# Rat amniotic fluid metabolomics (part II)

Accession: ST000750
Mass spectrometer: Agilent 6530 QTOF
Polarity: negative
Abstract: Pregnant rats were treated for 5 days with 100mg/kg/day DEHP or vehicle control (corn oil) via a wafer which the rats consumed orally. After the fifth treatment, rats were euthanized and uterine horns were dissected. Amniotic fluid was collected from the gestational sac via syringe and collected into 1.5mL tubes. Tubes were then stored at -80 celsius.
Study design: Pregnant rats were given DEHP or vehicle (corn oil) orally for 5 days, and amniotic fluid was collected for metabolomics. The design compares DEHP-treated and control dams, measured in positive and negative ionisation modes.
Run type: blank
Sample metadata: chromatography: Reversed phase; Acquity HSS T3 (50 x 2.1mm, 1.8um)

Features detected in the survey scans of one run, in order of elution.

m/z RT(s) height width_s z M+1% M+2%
310.931 1300 1.8e3 10 - - -
323.095 1300 1.8e3 4 - - -
323.223 1301 5.0e3 9 1 28 -
102.951 1301 2.2e3 11 - - -
353.127 1301 1.8e3 5 - - -
146.929 1301 1.6e3 38 - - -
405.266 1301 1.6e3 6 - - -
280.623 1301 1.5e3 30 - - -
481.346 1302 2.1e3 7 - - -
247.170 1302 3.2e3 5 - - -
407.275 1302 2.5e3 12 1 29 -
378.270 1302 2.3e3 14 - - -
521.245 1303 4.3e3 4 1 42 -
331.206 1303 1.8e3 5 - - -
783.576 1304 6.8e3 3 1 53 14
908.602 1304 5.9e3 3 1 58 18
805.559 1304 2.1e3 3 - - -
692.272 1304 1.7e3 7 1 41 -
495.300 1304 1.7e3 8 - - -
630.302 1304 5.0e3 5 1 38 -
211.171 1304 4.3e3 4 1 16 -
634.248 1304 2.3e3 4 1 45 -
381.254 1304 2.1e3 5 - - -
607.345 1304 2.0e3 3 - - -
648.264 1304 1.8e3 4 - - -
932.600 1305 3.1e3 3 1 69 32
409.294 1305 2.0e3 3 1 28 -
620.279 1305 1.5e3 6 - - -
482.281 1305 8.7e3 3 - - -
357.203 1305 2.9e3 6 1 27 -
293.211 1305 2.6e3 3 - - -
467.302 1305 2.5e3 4 1 39 70
419.154 1305 2.3e3 4 1 34 -
836.543 1305 1.7e3 4 1 63 -
327.043 1305 1.6e3 4 - - -
329.125 1306 8.3e3 4 - - -
654.302 1306 7.7e3 4 1 33 -
320.068 1306 3.3e3 4 - - -
860.544 1306 2.9e3 3 1 59 -
740.485 1306 2.7e3 3 1 54 -
257.131 1306 2.7e3 3 - - -
489.308 1306 2.4e3 3 - - -
551.301 1306 2.2e3 4 - - -
838.531 1306 2.1e3 3 - - -
309.167 1306 2.1e3 7 - - -
465.106 1306 1.6e3 4 - - -
994.640 1306 1.5e3 3 1 65 -
328.098 1306 9.1e3 4 - - -
318.070 1306 9.1e3 4 - - -
483.294 1306 5.4e3 3 1 28 -
379.243 1306 5.1e3 4 - - -
990.572 1306 4.9e3 3 1 68 28
245.175 1306 4.3e3 4 1 19 -
397.126 1306 3.4e3 3 - - -
672.261 1306 2.8e3 4 1 48 -
319.082 1306 2.5e3 4 - - -
644.275 1306 2.4e3 4 - - -
347.101 1306 2.3e3 3 - - -
335.144 1306 2.2e3 4 - - -
314.119 1306 2.2e3 4 - - -
411.216 1306 2.2e3 10 1 43 -
716.271 1306 1.8e3 5 - - -
502.296 1306 1.6e3 6 - - -
659.251 1306 1.5e3 3 - - -
517.245 1307 7.0e3 3 1 34 -
507.223 1307 3.1e3 4 1 45 31
966.572 1307 2.5e3 3 1 66 28
899.513 1307 1.9e3 2 - - -
550.314 1307 1.8e3 4 - - -
239.165 1307 5.9e3 4 1 17 -
485.236 1307 3.3e3 4 - - -
549.180 1307 1.5e3 4 - - -
556.325 1308 9.7e3 4 1 28 -
365.141 1308 1.9e3 29 - - -
566.257 1308 1.6e3 3 - - -
284.224 1308 6.8e3 4 - - -
335.221 1308 3.7e3 18 1 21 -
516.288 1308 3.2e3 4 - - -
369.255 1308 2.5e3 4 - - -
594.302 1308 1.6e3 4 - - -
446.228 1308 1.5e3 6 - - -
333.218 1309 5.2e3 9 - - -
365.232 1309 4.9e3 8 1 27 -
243.195 1309 2.5e3 4 - - -
942.570 1309 2.3e3 5 1 74 -
235.169 1310 4.5e3 4 1 20 -
791.555 1310 3.4e3 4 - - -
871.556 1310 2.1e3 4 1 54 -
664.258 1310 2.0e3 10 - - -
134.864 1310 1.9e3 4 - - -
610.247 1310 7.5e3 5 1 38 18
668.272 1310 7.4e3 4 1 31 12
624.263 1310 6.4e3 5 1 37 16
596.274 1310 5.5e3 5 1 41 37
674.290 1310 4.5e3 5 1 32 -
736.260 1310 3.6e3 5 1 30 -
491.331 1310 2.3e3 6 1 47 -
742.275 1310 1.5e3 4 - - -
369.249 1311 2.1e3 3 - - -
658.242 1311 1.9e3 2 1 42 40
804.248 1311 1.7e3 5 - - -
806.555 1311 1.5e3 4 1 55 -
405.265 1312 4.1e3 4 1 26 -
451.275 1312 3.8e3 6 - - -
387.216 1312 1.1e4 4 1 27 -
377.189 1312 3.3e3 3 - - -
419.153 1312 2.7e3 4 - - -
293.213 1313 5.2e3 4 - - -
349.238 1313 4.7e3 15 1 26 -
543.386 1313 3.7e3 4 1 38 -
946.635 1313 2.5e3 3 1 54 -
299.152 1313 2.4e3 13 - - -
503.333 1313 2.0e3 8 - - -
448.157 1313 1.9e3 5 - - -
389.233 1313 1.7e3 7 - - -
359.222 1313 1.5e3 7 - - -
465.281 1313 8.1e3 3 1 30 -
585.344 1313 7.5e3 4 - - -
621.321 1313 5.2e3 4 1 36 42
922.618 1313 3.7e3 4 1 66 35
749.536 1313 2.9e3 3 - - -
301.219 1313 2.7e3 4 - - -
559.257 1313 1.8e3 3 - - -
345.243 1314 1.0e4 6 - - -
497.294 1314 5.5e3 3 - - -
347.225 1314 2.3e3 4 1 21 -
325.238 1314 7.4e3 8 - - -
269.212 1314 7.1e3 4 - - -
513.298 1314 2.0e3 4 - - -
102.945 1314 1.8e3 6 - - -
337.238 1315 5.5e3 17 1 23 -
400.250 1315 7.2e3 3 1 30 -
381.254 1315 4.0e3 3 - - -
249.150 1316 1.1e4 3 1 17 -
346.246 1316 3.4e3 6 - - -
309.171 1316 2.5e3 12 - - -
463.319 1316 1.7e3 8 - - -
489.340 1316 3.0e3 3 - - -
830.261 1316 2.1e3 4 1 41 -
690.275 1316 1.9e3 3 - - -
838.558 1316 1.8e3 3 - - -
395.276 1316 1.6e3 5 - - -
650.277 1317 9.3e3 4 1 42 -
636.262 1317 9.2e3 4 1 39 14
694.288 1317 8.6e3 4 1 35 -
353.213 1317 6.6e3 3 1 19 -
431.315 1317 5.8e3 6 1 29 48
622.292 1317 5.3e3 3 - - -
700.306 1317 4.8e3 4 1 42 -
504.312 1317 4.4e3 4 - - -
762.277 1317 4.0e3 4 1 33 -
816.489 1317 2.7e3 3 1 52 -
623.304 1317 2.0e3 4 - - -
115.956 1317 1.7e3 19 - - -
950.643 1317 2.8e3 3 1 80 59
521.346 1317 2.0e3 8 - - -
684.261 1317 1.9e3 4 1 45 -
995.612 1318 6.2e3 2 1 60 26
129.936 1318 4.7e3 10 - - -
159.946 1318 2.5e3 14 - - -
523.360 1318 1.6e3 6 - - -
384.229 1318 1.6e3 3 - - -
383.231 1318 5.2e3 2 - - -
173.926 1318 5.0e3 14 - - -
544.269 1318 3.7e3 3 - - -
674.277 1318 3.3e3 5 1 45 20
656.315 1319 8.8e3 4 1 39 -
594.303 1319 6.6e3 4 1 34 -
507.328 1319 4.3e3 2 - - -
718.288 1319 3.0e3 3 - - -
957.597 1319 2.8e3 3 1 58 -
583.327 1319 2.4e3 4 - - -
724.296 1319 2.3e3 4 - - -
598.249 1319 2.3e3 4 - - -
646.285 1319 2.1e3 4 1 33 65
519.305 1319 1.8e3 3 - - -
584.292 1319 1.6e3 3 - - -
466.297 1319 1.6e3 3 - - -
379.265 1319 3.7e3 7 - - -
602.302 1319 3.6e3 4 1 42 41
249.185 1319 3.4e3 3 - - -
660.260 1319 3.0e3 5 1 51 -
483.362 1319 2.9e3 4 - - -
981.596 1319 2.6e3 2 1 63 -
680.314 1319 1.8e3 3 1 41 -
662.287 1319 1.8e3 4 1 37 -
343.229 1320 6.7e3 3 1 25 -
568.267 1320 4.9e3 3 1 34 -
163.897 1320 4.0e3 17 - - -
499.333 1320 1.6e3 5 - - -
562.314 1320 1.5e3 4 - - -
170.870 1320 1.5e3 16 - - -
381.261 1320 4.8e3 8 1 32 -
433.297 1320 3.8e3 5 1 30 -
132.939 1320 3.1e3 6 - - -
553.328 1320 2.6e3 6 - - -
498.321 1320 2.5e3 5 - - -
600.206 1320 2.4e3 3 1 42 -
592.266 1320 2.3e3 3 - - -
630.242 1320 1.7e3 3 1 43 -
